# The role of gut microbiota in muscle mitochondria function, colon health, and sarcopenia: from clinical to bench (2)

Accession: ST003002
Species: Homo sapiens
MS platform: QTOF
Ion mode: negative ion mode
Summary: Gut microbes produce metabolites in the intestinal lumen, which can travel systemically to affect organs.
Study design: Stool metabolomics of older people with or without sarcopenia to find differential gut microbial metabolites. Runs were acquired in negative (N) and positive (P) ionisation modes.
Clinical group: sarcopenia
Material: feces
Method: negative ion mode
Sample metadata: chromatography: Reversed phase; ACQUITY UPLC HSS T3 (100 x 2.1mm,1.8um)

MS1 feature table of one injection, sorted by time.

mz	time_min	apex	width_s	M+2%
158.847	4.55	4.0e2	13	-
217.851	4.55	3.9e2	35	-
285.964	4.56	4.9e2	11	-
198.907	4.56	3.5e2	13	-
389.124	4.57	1.0e3	3	-
293.102	4.57	8.8e2	2	-
122.894	4.57	4.1e2	4	-
119.947	4.58	3.2e2	22	-
253.827	4.58	3.0e2	6	-
303.080	4.58	1.0e3	3	-
347.070	4.58	4.9e2	2	-
412.172	4.58	4.2e2	5	-
293.034	4.59	1.2e3	5	-
229.144	4.59	5.5e2	31	-
182.082	4.59	5.5e2	6	-
194.083	4.59	4.7e2	3	-
271.964	4.59	4.4e2	4	-
319.929	4.59	3.8e2	4	-
673.343	4.59	2.8e2	2	-
384.177	4.60	1.4e3	6	-
329.102	4.60	9.4e2	3	-
254.994	4.60	9.2e2	4	-
385.169	4.60	9.1e2	6	-
277.920	4.60	8.6e2	5	-
299.881	4.60	6.2e2	4	-
275.177	4.60	5.1e2	6	-
353.127	4.60	4.1e2	2	-
271.020	4.60	4.0e2	2	-
357.894	4.60	3.9e2	3	-
271.191	4.60	3.7e2	2	-
345.227	4.60	3.4e2	4	-
259.816	4.61	1.5e3	80	-
369.065	4.61	1.5e3	3	-
372.039	4.61	1.3e3	3	-
445.096	4.61	1.2e3	2	-
296.008	4.61	1.1e3	5	-
482.304	4.61	1.0e3	3	-
193.004	4.61	9.7e2	4	-
380.145	4.61	8.2e2	3	-
582.379	4.61	6.9e2	2	-
355.897	4.61	6.9e2	4	-
259.181	4.61	6.8e2	6	-
298.983	4.61	6.2e2	3	-
279.917	4.61	6.0e2	4	-
345.021	4.61	4.8e2	2	-
395.961	4.61	4.8e2	3	-
195.000	4.61	4.1e2	2	-
377.996	4.61	3.8e2	2	-
183.102	4.61	3.7e2	3	-
330.980	4.61	3.4e2	3	-
407.011	4.61	3.3e2	2	-
268.954	4.61	2.6e2	5	-
209.949	4.62	1.3e3	14	-
466.291	4.62	3.2e2	4	-
479.203	4.62	3.2e2	6	-
256.822	4.63	4.3e2	30	-
113.989	4.63	3.9e2	23	-
160.106	4.63	6.5e2	13	-
449.191	4.63	4.8e2	6	-
418.213	4.63	4.1e2	2	-
268.990	4.63	3.1e2	4	-
367.186	4.64	5.0e2	2	-
258.819	4.64	4.4e2	45	-
192.958	4.65	5.8e2	3	-
193.816	4.65	5.2e2	31	-
518.136	4.65	4.3e2	4	-
122.894	4.65	2.8e2	2	-
516.139	4.66	1.0e3	3	-
249.080	4.66	1.0e3	4	-
565.229	4.66	3.4e2	2	-
128.051	4.67	1.3e3	3	-
527.284	4.67	1.1e3	3	-
132.046	4.67	1.0e3	3	-
146.061	4.67	8.3e2	3	-
267.160	4.67	7.6e2	2	-
243.898	4.67	3.5e2	2	-
955.968	4.67	3.5e2	31	-
257.130	4.68	5.0e2	3	-
506.347	4.68	4.2e2	6	-
452.119	4.68	3.8e2	2	-
527.204	4.68	1.2e3	3	-
297.097	4.69	1.4e3	3	-
589.195	4.69	6.7e2	3	-
514.892	4.69	3.5e2	5	-
532.267	4.69	3.1e2	2	-
652.294	4.70	3.9e2	7	-
983.990	4.70	3.3e2	10	-
689.286	4.71	5.8e2	7	-
406.207	4.71	3.9e2	5	-
414.187	4.71	3.8e2	7	-
517.170	4.71	3.8e2	2	-
333.144	4.71	3.8e2	4	-
239.129	4.72	6.1e2	4	-
690.332	4.72	5.4e2	8	-
589.301	4.72	5.2e2	7	-
672.323	4.72	5.2e2	5	-
707.315	4.72	5.0e2	5	-
627.293	4.72	4.7e2	6	-
547.326	4.72	3.8e2	5	-
653.289	4.72	3.2e2	5	-
694.275	4.73	1.2e3	8	-
615.314	4.73	1.1e3	7	-
707.323	4.73	6.1e2	4	-
625.324	4.73	5.4e2	5	-
401.155	4.73	5.4e2	2	-
701.312	4.73	5.0e2	4	-
643.331	4.73	4.9e2	21	-
255.124	4.73	2.8e2	2	-
693.258	4.73	6.9e2	5	-
911.488	4.73	5.9e2	2	-
722.322	4.73	4.3e2	7	-
641.317	4.73	3.1e2	4	-
486.222	4.73	2.9e2	4	-
380.145	4.74	1.3e3	3	-
269.045	4.74	7.8e2	3	-
531.278	4.74	4.9e2	4	-
713.384	4.74	4.7e2	3	-
736.238	4.74	4.5e2	7	-
503.222	4.74	4.1e2	7	-
501.151	4.74	3.9e2	2	-
518.214	4.74	2.9e2	2	-
465.188	4.74	2.3e2	4	-
425.163	4.75	1.2e3	5	-
713.280	4.75	8.6e2	9	-
398.156	4.75	4.8e2	4	-
271.153	4.75	2.6e2	2	-
528.243	4.76	1.3e3	3	-
484.207	4.76	9.0e2	4	-
349.167	4.76	7.9e2	4	-
315.124	4.76	5.9e2	2	-
134.894	4.76	4.5e2	11	-
378.118	4.76	4.3e2	2	-
660.330	4.76	4.3e2	6	-
667.257	4.76	3.0e2	4	-
271.060	4.76	2.8e2	2	-
502.218	4.77	1.3e3	8	-
565.213	4.77	1.2e3	7	-
686.339	4.77	1.1e3	5	-
465.248	4.77	1.1e3	3	-
651.291	4.77	7.6e2	7	-
691.351	4.77	6.0e2	12	-
259.155	4.78	5.8e2	5	-
480.007	4.79	6.5e2	2	-
482.003	4.79	4.4e2	2	-
351.191	4.79	3.0e2	2	-
417.133	4.80	1.4e3	3	-
516.139	4.80	1.4e3	4	44
291.171	4.80	1.1e3	3	-
357.149	4.80	8.2e2	3	-
336.157	4.81	6.8e2	8	-
341.148	4.81	5.1e2	3	-
404.141	4.81	3.9e2	2	-
400.172	4.81	3.8e2	3	-
150.092	4.81	3.6e2	3	-
201.025	4.81	3.3e2	14	-
363.941	4.81	3.0e2	8	-
500.239	4.82	8.3e2	4	-
303.171	4.82	4.0e2	3	-
359.155	4.82	3.8e2	3	-
337.173	4.82	2.9e2	3	-
307.166	4.83	7.3e2	5	-
215.129	4.83	4.1e2	11	-
213.113	4.83	3.4e2	9	-
122.894	4.83	2.7e2	3	-
143.865	4.83	1.1e3	11	-
482.177	4.83	5.3e2	3	-
676.324	4.83	4.4e2	16	-
486.223	4.84	8.0e2	11	-
317.196	4.84	6.8e2	5	-
468.213	4.84	6.0e2	6	-
113.097	4.85	8.1e2	19	-
265.073	4.85	4.7e2	3	-
243.898	4.85	4.5e2	10	-
113.989	4.85	3.5e2	8	-
197.903	4.85	3.4e2	8	-
166.865	4.85	3.2e2	5	-
210.113	4.86	4.7e2	6	-
907.446	4.86	3.2e2	3	-
345.227	4.86	2.7e2	5	-
473.948	4.87	1.0e3	5	-
691.153	4.87	6.0e2	3	-
439.969	4.87	5.6e2	5	-
427.178	4.87	4.1e2	2	-
343.211	4.87	3.8e2	4	-
189.957	4.87	3.6e2	18	-
138.020	4.88	1.1e3	17	-
475.945	4.88	1.0e3	5	-
281.247	4.88	3.4e2	6	-
981.015	4.88	3.0e2	23	-
198.906	4.88	2.4e2	5	-
437.972	4.88	1.1e3	5	-
479.227	4.88	8.2e2	3	-
372.180	4.88	7.1e2	2	-
285.077	4.88	6.8e2	3	-
256.821	4.88	4.4e2	8	-
363.144	4.88	3.7e2	2	-
411.075	4.88	3.6e2	4	-
477.943	4.88	3.3e2	2	-
358.093	4.89	1.0e3	6	-
427.100	4.89	7.3e2	4	-
401.183	4.89	6.7e2	3	-
333.180	4.89	6.5e2	7	-
465.107	4.89	5.7e2	3	-
281.103	4.89	5.0e2	2	-
470.228	4.90	9.9e2	3	-
364.140	4.90	5.2e2	3	-
301.144	4.91	6.1e2	4	-
222.831	4.91	4.7e2	18	-
177.845	4.91	3.1e2	6	-
349.176	4.92	9.6e2	5	-
260.017	4.92	5.4e2	3	-
215.028	4.92	3.8e2	3	-
499.916	4.92	2.8e2	3	-
489.212	4.92	1.4e3	3	-
143.025	4.92	6.8e2	3	-
564.011	4.92	5.5e2	2	-
601.983	4.92	4.4e2	2	-
599.986	4.93	8.5e2	3	-
1031.487	4.93	7.6e2	3	59
597.989	4.93	7.0e2	3	-
495.107	4.93	6.6e2	3	-
562.012	4.93	5.4e2	2	-
557.098	4.93	5.1e2	2	-
173.013	4.93	4.8e2	7	-
497.104	4.93	4.1e2	2	-
341.106	4.93	3.9e2	2	-
175.046	4.94	8.7e2	4	-
203.059	4.94	8.5e2	3	-
367.176	4.94	8.2e2	3	-
483.259	4.94	5.8e2	4	-
195.082	4.94	5.0e2	2	-
546.253	4.94	3.9e2	2	-
475.232	4.95	1.1e3	4	-
1073.602	4.95	6.0e2	3	-
415.888	4.95	3.2e2	2	-
959.534	4.96	1.1e3	2	-
640.104	4.96	1.0e3	3	97
257.166	4.96	9.9e2	4	-
501.253	4.96	9.7e2	3	-
289.192	4.96	8.0e2	3	-
352.057	4.96	7.5e2	6	-
564.240	4.96	6.3e2	3	-
538.228	4.96	6.1e2	4	-
459.169	4.96	5.8e2	6	-
413.892	4.96	4.8e2	2	-
599.212	4.96	3.9e2	2	-
580.206	4.96	3.8e2	2	-
511.209	4.96	3.7e2	3	-
428.203	4.97	6.2e2	3	-
139.112	4.97	4.6e2	3	-
327.180	4.97	1.3e3	3	-
325.977	4.97	5.8e2	4	-
237.124	4.97	5.7e2	3	-
385.168	4.97	5.0e2	3	-
589.301	4.97	3.3e2	4	-
579.245	4.98	1.4e3	3	-
407.138	4.98	1.1e3	4	-
473.110	4.98	7.9e2	4	-
503.260	4.98	5.2e2	3	-
561.256	4.98	4.3e2	3	-
409.136	4.98	4.1e2	2	-
413.199	4.99	1.2e3	3	-
475.108	4.99	3.9e2	3	-
103.921	4.99	2.9e2	2	-
539.232	4.99	2.8e2	2	-
164.836	5.00	1.3e3	91	-
657.316	5.00	5.2e2	11	-
305.151	5.00	4.9e2	4	-
625.322	5.00	4.6e2	9	-
189.956	5.00	3.0e2	3	-
167.071	5.01	4.8e2	2	-
503.222	5.01	2.4e2	5	-
530.295	5.02	1.3e3	3	-
176.837	5.02	7.0e2	65	-
379.186	5.02	5.3e2	3	-
493.218	5.02	3.8e2	6	-
705.368	5.02	8.2e2	9	-
503.276	5.02	7.6e2	2	-
387.167	5.02	4.5e2	3	-
363.947	5.02	3.3e2	5	-
247.155	5.02	3.2e2	9	-
351.191	5.02	3.2e2	2	-
117.929	5.02	2.7e2	3	-
192.958	5.03	7.5e2	32	-
386.160	5.03	7.5e2	3	-
641.317	5.03	4.8e2	34	-
183.102	5.03	4.7e2	3	-
215.129	5.03	2.7e2	5	-
419.183	5.04	7.4e2	4	-
178.834	5.04	6.2e2	82	-
604.127	5.06	6.7e2	3	-
640.104	5.07	1.4e3	3	90
593.256	5.07	9.2e2	3	-
501.245	5.07	8.2e2	3	-
564.239	5.07	7.3e2	3	-
959.534	5.07	6.4e2	2	-
569.189	5.07	5.8e2	3	-
606.126	5.07	4.5e2	2	-
674.344	5.07	4.1e2	6	-
599.212	5.07	4.0e2	2	-
537.222	5.07	3.9e2	3	-
580.203	5.07	3.9e2	2	-
193.816	5.07	5.0e2	94	-
626.299	5.07	3.5e2	3	-
443.174	5.07	3.3e2	4	-
689.337	5.08	9.9e2	9	-
273.170	5.08	6.5e2	11	-
201.889	5.09	3.5e2	9	-
333.170	5.10	7.6e2	3	-
347.150	5.10	6.6e2	3	-
450.296	5.10	4.1e2	7	-
561.291	5.10	3.3e2	6	-
565.321	5.10	3.1e2	3	-
505.255	5.11	1.2e3	3	-
141.017	5.11	7.4e2	22	-
567.246	5.11	4.6e2	2	-
253.827	5.11	3.3e2	11	-
353.196	5.12	9.7e2	3	-
507.251	5.12	4.5e2	2	-
223.840	5.12	8.2e2	34	-
514.892	5.12	3.4e2	25	-
245.895	5.12	3.0e2	6	-
509.238	5.13	4.9e2	2	-
690.339	5.13	4.4e2	12	-
530.260	5.13	4.0e2	3	-
570.289	5.13	3.1e2	2	-
184.877	5.13	2.6e2	3	-
467.264	5.14	1.2e3	4	-
304.077	5.14	9.9e2	3	-
390.057	5.14	4.5e2	2	-
211.946	5.14	3.2e2	5	-
507.294	5.15	5.5e2	3	-
693.333	5.15	5.3e2	7	-
626.125	5.16	5.4e2	2	-
220.846	5.16	5.3e2	35	-
349.084	5.16	5.2e2	3	-
628.122	5.16	4.9e2	2	-
198.907	5.16	4.5e2	19	-
299.979	5.16	3.4e2	14	-
281.248	5.16	3.0e2	11	-
119.037	5.16	3.0e2	8	-
195.933	5.17	6.7e2	20	-
177.845	5.17	4.3e2	20	-
179.841	5.17	3.9e2	31	-
981.016	5.17	2.9e2	6	-
363.941	5.17	2.7e2	5	-
675.323	5.17	1.1e3	20	-
705.369	5.17	9.1e2	9	-
547.277	5.17	4.3e2	2	-
166.866	5.18	3.9e2	19	-
125.874	5.18	3.9e2	23	-
503.191	5.19	9.3e2	5	-
256.822	5.19	5.0e2	33	-
173.013	5.19	4.7e2	15	-
545.295	5.19	4.7e2	3	-
687.357	5.19	4.5e2	7	-
217.850	5.19	4.2e2	88	-
173.084	5.19	3.9e2	7	-
210.950	5.19	3.6e2	7	-
634.253	5.20	1.1e3	3	29
598.276	5.20	1.0e3	3	-
657.347	5.20	8.0e2	4	-
203.832	5.20	5.8e2	24	-
696.242	5.20	4.7e2	3	-
645.312	5.20	4.2e2	4	-
222.836	5.20	3.7e2	5	-
119.947	5.20	2.7e2	2	-
491.284	5.21	4.9e2	10	-
158.847	5.21	3.8e2	27	-
655.331	5.21	3.4e2	4	-
464.209	5.21	3.4e2	2	-
268.953	5.21	2.6e2	9	-
643.331	5.22	3.9e2	11	-
170.885	5.22	3.5e2	18	-
536.211	5.22	6.7e2	3	-
509.192	5.22	3.8e2	2	-
674.344	5.22	3.7e2	4	-
103.977	5.22	2.8e2	3	-
640.086	5.24	1.2e3	3	-
638.088	5.24	1.2e3	2	-
562.225	5.24	1.1e3	3	-
955.502	5.24	9.1e2	2	-
578.189	5.24	6.7e2	3	-
535.206	5.24	6.4e2	3	-
597.196	5.24	5.3e2	2	-
676.325	5.24	4.2e2	20	-
706.370	5.24	3.9e2	6	-
642.084	5.24	3.9e2	2	-
591.240	5.24	3.5e2	2	-
465.247	5.24	3.0e2	4	-
499.235	5.25	1.4e3	3	-
498.129	5.25	7.3e2	3	-
983.990	5.25	3.5e2	51	-
431.181	5.27	1.4e3	7	-
500.142	5.27	7.8e2	4	-
213.113	5.27	4.6e2	19	-
387.192	5.27	4.1e2	8	-
475.208	5.27	3.2e2	5	-
474.224	5.27	3.2e2	3	-
673.306	5.27	2.7e2	6	-
